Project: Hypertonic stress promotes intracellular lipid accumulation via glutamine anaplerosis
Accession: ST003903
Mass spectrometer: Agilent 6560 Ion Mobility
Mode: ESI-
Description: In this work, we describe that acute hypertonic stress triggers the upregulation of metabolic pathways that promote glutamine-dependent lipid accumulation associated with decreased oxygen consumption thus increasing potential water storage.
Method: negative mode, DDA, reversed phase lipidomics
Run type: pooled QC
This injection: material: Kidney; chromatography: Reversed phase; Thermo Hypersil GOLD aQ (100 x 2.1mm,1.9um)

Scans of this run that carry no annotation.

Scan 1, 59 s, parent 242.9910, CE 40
strong (>30%): 231.2783 170.0707 166.8678 141.0324 150.0590 217.7972 117.8515 113.9463 226.8583 160.8775 229.9162 147.1938 233.2175 210.0982 228.8894 120.0721 108.8570 182.8864 189.7866 194.1922 191.0531 113.9983 208.1174

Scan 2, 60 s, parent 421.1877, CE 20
strong (>30%): 180.9938 140.9374 198.9992 321.0128 317.0076 336.9449 296.9955 168.1587 226.9885 256.9802
medium (5-30%): 316.9851 198.9822 136.0505 405.2442 277.9978 140.9637 237.1149 253.2430 275.7048 347.2179 392.8200
weak (<5%): 364.0935 247.1791 384.1789 344.7022 128.8245 101.9089 200.0075 288.0873 230.2696 321.0751 224.8259 159.8078 334.0832 144.1767 367.9714

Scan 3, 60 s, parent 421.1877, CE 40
strong (>30%): 104.9818 197.9893 191.9818 240.9860 176.9919 164.9965 340.9794
medium (5-30%): 236.8851 366.3665 288.1404 217.0794 326.2686 380.7859 166.8948 265.2326 239.2182 362.7746 296.0071
weak (<5%): 312.7589 169.7953 253.7910 130.0665 154.8496 194.9412 167.8123 101.9497 130.8886 328.1868 184.9846 126.0029 251.7679 217.0538 250.0151 337.1915 378.7939 118.9243

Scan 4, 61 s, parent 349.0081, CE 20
strong (>30%): 260.9860 328.9797 288.9805 268.9779 171.0034 202.9872 206.0012 213.1685
medium (5-30%): 108.9876 203.0080 137.8643 108.9078 180.0762 343.1549 316.2903 158.1289 287.2389 202.2411 307.0303 298.8972 307.3472 123.8501 251.8396 192.9561 240.9829 174.9348 227.1988 327.7272 172.0406 160.9216 269.9989 196.9121 189.8153 116.1015 171.8127 204.9795

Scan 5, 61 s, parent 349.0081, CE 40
strong (>30%): 193.0022 331.2700
medium (5-30%): 236.0667 245.1208 175.1921 339.8077 107.1120 110.0129 299.9742 148.8901 127.8595 247.1170 221.9052 331.3063 249.1873 314.3781 337.7151
weak (<5%): 238.2834 303.8282 333.9307 142.1259 160.0100 253.1102 342.8394 270.1758 320.0889 199.0394 266.1620 309.6950 206.2558 144.1516 175.0359 202.7804 206.1060 198.1777 209.8363

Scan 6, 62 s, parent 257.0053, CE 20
strong (>30%): 180.9888 164.9732 170.9881
medium (5-30%): 220.1225 111.8775 182.9193 146.0908 225.0970 181.0279
weak (<5%): 224.9700 254.2010 139.1696 176.1093 112.9944 142.8647 167.1868 137.8194 244.3049 141.9870 110.9015 201.1696 141.9581 206.9654 150.1484 221.0415

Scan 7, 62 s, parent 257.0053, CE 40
strong (>30%): 103.0003 169.1687
medium (5-30%): 117.1289 218.1103 156.8592 222.9946 198.1582 199.2363 116.8520 126.8394 105.9839 191.1541 180.1042 245.1915 230.9509 235.1542 249.1598 220.2566
weak (<5%): 251.2846 222.1025 118.0161 130.0546 156.9681 164.0103 216.8439 255.2553 191.9312 216.2350 127.9185 175.0313 180.8935

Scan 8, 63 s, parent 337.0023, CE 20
strong (>30%): 154.9930 124.8564 193.0051 294.9350
medium (5-30%): 173.2015 264.7494 236.2172 114.9806 271.1006 301.1375 320.3051 218.9943 326.7209 252.7784 271.8872 236.2965 274.2773 302.3211
weak (<5%): 248.0360 211.9720 319.1985 320.7595 202.8301 265.1420 230.0797 236.0721 273.3166 295.9772 144.1432 294.1915 153.9985 112.9243 180.0715 250.2531 334.3565 263.0448

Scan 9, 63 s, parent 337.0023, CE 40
strong (>30%): 116.9983 240.9868 266.9865
medium (5-30%): 283.2478 178.9897 123.0081 335.3746 108.9114 285.7023 171.1844 305.0010 277.0191 165.9798 334.3883
weak (<5%): 117.0444 164.8217 222.1129 302.9865 248.9020 178.9768 106.8603 318.3109 173.8842 101.0824 143.9263 275.8976 134.9691 316.8487 161.8757 275.8456 203.9753 230.0322 241.2512 184.1405 308.7812 326.2561

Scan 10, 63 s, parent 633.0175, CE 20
strong (>30%): 151.0389 365.0041 487.0340 468.9617 233.9877 460.9743 286.9973 203.8024 446.0174 408.9780 178.9486 429.1413 400.9884 291.0062 471.0030 451.1052 420.9846 589.2939 465.0096 422.9708 568.0546 381.9709 464.9727 304.9870 548.9929
medium (5-30%): 469.0313 610.9688 450.9772 512.9943 450.1303 444.0587 165.0221 414.0188 613.5010 287.8000 486.0190

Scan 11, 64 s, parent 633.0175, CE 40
strong (>30%): 380.0294 152.9914 130.9932 332.9980 198.9955 260.0061 394.9733 397.0157 374.0052 336.9852 313.0301 422.9821 438.9829 400.9837 272.9956 192.9852 370.0053 186.9950 243.9028 423.9516 266.9897 357.9728
medium (5-30%): 113.8725 254.9832 345.0084 426.1346 240.1547 309.1724 217.1052 186.9789 269.0113 384.9843 352.9836 346.3083 546.6979 467.6964

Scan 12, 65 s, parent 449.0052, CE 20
strong (>30%): 320.9783 275.1419 301.0068 339.0013 256.9997 273.0019 381.3386 135.0034
medium (5-30%): 296.9890 285.0212 305.0050 342.9811 429.0576 305.3032 430.2041 210.2343 219.0038 365.7539 153.8087 136.1511 292.0249 323.3149 365.9667 325.6504 421.4528 137.0735 403.7968 419.9753 313.6695 303.1317 370.3227 423.7600 218.0641 297.8403 196.7853 407.1151

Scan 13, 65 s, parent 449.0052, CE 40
strong (>30%): 214.9883 132.9887 282.9779 247.9878 226.9893 348.9899 249.9792 282.0142
medium (5-30%): 252.9841 403.1598 356.3208 329.8734 234.9943 199.1922 304.3618 117.1340 173.9750 304.7382 132.0733 175.0386 130.1012 402.3937 384.1448 358.2931 313.8050 365.9667 348.8004 165.9036 418.6653
weak (<5%): 172.8487 390.2837 241.8008 238.9117 313.3125 150.0926 341.7981

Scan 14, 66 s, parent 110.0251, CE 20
strong (>30%): 102.3306 108.2377 103.1270 107.1954 102.1372 101.4567 101.4322 102.1864

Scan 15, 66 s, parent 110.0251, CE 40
strong (>30%): 101.1103 102.1091 106.1355 101.9335

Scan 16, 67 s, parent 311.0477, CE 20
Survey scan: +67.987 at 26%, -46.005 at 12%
strong (>30%): 183.0093 290.9870 140.0321 122.0240 110.0256 281.2481 267.2695 131.0481
medium (5-30%): 153.0306 250.9714 193.1208 182.0465 111.0832 239.0711 136.0379 274.8949 152.0354 137.0165 207.7615 268.0995 278.0095
weak (<5%): 249.7368 251.2937 143.9179 117.9368 188.1330 204.1839 299.8538 295.9772 210.1940 251.0127 151.0701 280.8631 114.9767 195.9425 159.9968

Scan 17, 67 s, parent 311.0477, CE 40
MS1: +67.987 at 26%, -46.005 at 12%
strong (>30%): 183.0137 216.9891
medium (5-30%): 133.0625 155.9818 203.8106
weak (<5%): 137.0602

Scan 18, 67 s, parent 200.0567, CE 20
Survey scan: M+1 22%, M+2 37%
strong (>30%): 123.0297 156.2024
medium (5-30%): 114.8425 116.0303 143.9763 115.9330 136.0537 166.8723
weak (<5%): 178.0022 139.8965 159.0308

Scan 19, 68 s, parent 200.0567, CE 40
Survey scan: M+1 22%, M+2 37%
strong (>30%): 195.8443 109.0747 144.9123 121.8924 190.8706 180.0855 193.1445 196.2005

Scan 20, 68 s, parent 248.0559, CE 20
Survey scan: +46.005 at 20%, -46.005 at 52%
strong (>30%): 180.0635 163.0411
medium (5-30%): 245.9816 119.0458 181.8535
weak (<5%): 219.1229 109.0275 181.9191 130.8315 210.2522 141.1701

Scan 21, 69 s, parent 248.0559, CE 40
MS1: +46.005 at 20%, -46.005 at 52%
strong (>30%): 223.0770 128.9745
medium (5-30%): 189.0975 103.9406 119.8817 210.8144 124.1366 107.1012 189.1071 190.0739 194.9121 125.0213 226.8688 105.0601 188.8012 219.2619 226.2513 224.0394 209.1670 167.1239 117.9292 187.1472
weak (<5%): 103.9104 121.1374 147.0462 184.9563 202.9883 170.1226 183.8468 158.9080 143.8176 146.9535 151.0231 168.9718 218.8708 155.9895

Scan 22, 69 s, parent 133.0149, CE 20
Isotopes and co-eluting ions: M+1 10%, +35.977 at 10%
strong (>30%): 129.8327 127.9775 112.9317 107.0748

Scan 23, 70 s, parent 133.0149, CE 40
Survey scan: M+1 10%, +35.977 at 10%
strong (>30%): 123.9314 110.9710 116.0491 104.8927 108.1255 103.0105

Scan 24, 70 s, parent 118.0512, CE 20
strong (>30%): 108.0821 113.9750 107.8472 115.0477

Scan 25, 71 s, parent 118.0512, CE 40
strong (>30%): 108.4764 105.2554 103.9442 106.2114 108.6286 105.3240 116.5402
medium (5-30%): 115.6412 116.2626 115.2415 115.0997 112.0926 106.8315

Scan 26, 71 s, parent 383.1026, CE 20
strong (>30%): 337.2754 211.1486 125.0222 341.2190 283.8076
medium (5-30%): 100.0225 186.7814 133.0614 335.0180 114.9896 247.2920 235.1222 182.9334
weak (<5%): 283.9304 197.7962 295.2181 150.1684 314.9825 341.2769 235.2075 285.8257 356.3075 113.9537 130.8843 195.0869 195.9522 236.2736 237.9293 289.3456 256.0335 221.8942 234.0093 305.7341 307.0120 269.2904 312.8265

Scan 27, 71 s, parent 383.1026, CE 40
strong (>30%): 116.0516 121.0077 321.3132
medium (5-30%): 166.9941 239.1375 146.1790 150.9975 362.8127 183.9505 264.7402 172.0634 115.9218 160.8290 176.0309 244.2506 186.0169 205.8615 286.1785 251.1063 167.0116 335.6992
weak (<5%): 339.9487 344.0700 369.7657 135.1267 242.1361 353.3278 190.8322 106.9934 104.0328 143.0309 181.2070 210.8700 246.3096 198.1190 333.0849

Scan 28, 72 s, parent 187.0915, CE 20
strong (>30%): 127.0025 115.0174 116.0302
medium (5-30%): 123.0845 185.2353 164.8931
weak (<5%): 169.8365 143.0725 135.0782 165.1209 127.0551 141.0317 106.9322 169.0170 122.9541 158.0589 174.8934 117.9374

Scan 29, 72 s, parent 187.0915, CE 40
strong (>30%): 125.9404 111.8444 103.8662 107.9159 132.1685
medium (5-30%): 138.9687 168.7956 123.8501 150.9248 155.8730

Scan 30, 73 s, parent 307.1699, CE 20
strong (>30%): 237.1261 183.9899 246.9814
medium (5-30%): 165.0896 301.2816 123.9855 295.3674 170.0808 284.2585 191.0629 172.1866 301.6747 113.0832 155.8680 286.1844 264.1127 290.9327 151.8788 247.3084 211.2589 239.8154 176.1048 107.0904 238.1332 223.7986 243.1867 257.0916 207.8918 105.0931 262.0097 219.0715 174.0071 153.9510 165.1522 216.1124 227.1726

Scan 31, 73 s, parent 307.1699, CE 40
strong (>30%): 111.0797 188.9497 190.9907
medium (5-30%): 287.0732 295.2898 265.0118 148.1317 207.1705 284.8039 252.9000 202.0483 222.0559 270.3130 143.9930 222.1906 242.0286 299.1858 119.0886 109.0457 275.2513 166.8768 172.8396 286.1256 293.7623
weak (<5%): 167.1513 209.7607 186.1421 277.8646 175.9389 299.8293 218.0743 140.1222 223.7533 114.9804 183.0322 120.9423

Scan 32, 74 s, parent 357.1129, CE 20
strong (>30%): 115.0183 295.2541 164.9989 112.9882 213.0611
medium (5-30%): 295.2244 241.1796 143.0660 139.0757 180.1742 220.0245 300.9384 337.9516 288.2231
weak (<5%): 206.9801 115.0587 191.0709 349.8661 209.9320 143.9096 231.2889 240.2517 330.0412 179.8850 334.2293 311.3748 217.9100 223.8209 310.8067 338.3691 336.1917 224.9145 236.8901 302.0975 341.0971 352.3221

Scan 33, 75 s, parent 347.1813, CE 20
strong (>30%): 215.0315 201.1760 168.0265 135.0325 317.1661 142.0230 278.9841
medium (5-30%): 284.1020 101.9406 339.1030 191.0916 156.0026 101.9813 116.0826 197.0878 329.1891 264.9892 104.9497 107.0436 196.1274 293.3096 334.4137 251.2845 266.2131 154.8626 201.1351 104.8963 341.9259 252.2409 248.9294 333.7937
weak (<5%): 232.1357 340.9943 269.0056 139.0302 148.0006

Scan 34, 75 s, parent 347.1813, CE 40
strong (>30%): 309.9615 246.2924 163.8737
medium (5-30%): 159.1996 145.8219 230.7604 161.1113 224.8050 248.2054 152.8057 236.0507 326.1431 293.6786 223.1712 194.0491 251.2676 326.7272 109.8859 266.8206 201.0956 197.8515 316.1497 137.9582 161.9819 147.0784 224.7737 327.1296 217.0180 172.0147 124.9514 334.8140 180.9637 289.7301 328.7098 333.3528 327.8594

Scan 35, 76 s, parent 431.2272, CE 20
strong (>30%): 187.0982 143.0676 266.9899 370.9876 162.0401 303.9807 238.9927 117.0565 152.9953 339.0620 372.0321 153.0079 125.0975
medium (5-30%): 337.1085 391.0037 282.9997 115.0214 351.7545 216.1079 335.2414 128.0365 235.1435 306.7685 181.9941 362.2913 264.9722 228.9525 114.9804 137.1574 305.2297 379.7351 238.7344 422.1512 254.8111 267.8607 182.9193

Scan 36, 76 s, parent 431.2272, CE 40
strong (>30%): 104.9981 219.0322 173.9853 196.0373 102.0176 198.9976 125.0606 247.0019
medium (5-30%): 125.0993 137.0575 105.0322 263.0177 130.1577 222.8804 193.0088 234.2951 375.8158 177.7927 273.7310 305.6885
weak (<5%): 389.4508 206.1460 269.9930 313.1324 351.0246 196.0749 309.7105 418.9713 187.0093 372.0509 423.8090 214.8416 417.1941 215.8824 226.9735 401.0280

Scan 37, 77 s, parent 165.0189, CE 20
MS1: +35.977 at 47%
strong (>30%): 121.8309 148.8945 154.0028 141.1535 102.8835 120.8505 124.9436 132.8769 137.9664 145.1841
medium (5-30%): 154.0891 106.9681 117.9104 149.8674 119.0571 138.0522

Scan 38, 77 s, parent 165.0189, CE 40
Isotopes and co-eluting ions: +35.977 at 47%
strong (>30%): 143.0309 116.9835 127.8517 104.0115 133.0533 135.1590 128.1112 145.8765 124.9164 132.8569 146.0782 134.8722 104.9577 103.0493 144.1800 110.9674 112.0959 157.1947

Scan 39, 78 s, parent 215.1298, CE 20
strong (>30%): 115.0014 194.9883 125.0976 199.8748
medium (5-30%): 112.9428 206.0511 171.9448 155.8853 204.1044 180.0296 170.8799 205.0094 137.1427
weak (<5%): 130.9165 137.0003 195.2174 195.0526 181.1789 208.1789 131.9807 165.9484 124.8503 141.0379 177.7927 139.9459 185.9410 157.1968 121.9960 116.9083 121.0035 129.1720 158.0851 171.0340 195.0286 111.1359 124.0746

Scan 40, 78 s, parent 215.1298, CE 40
strong (>30%): 195.8246 102.0366 155.8853 198.0603 126.9387 171.9494 188.0376 149.0471 187.8702 177.8716 202.8596 132.0846 154.1236 180.9310 210.2142 193.0720 163.9258 106.0138 157.1990 157.1075 207.1255 125.0952
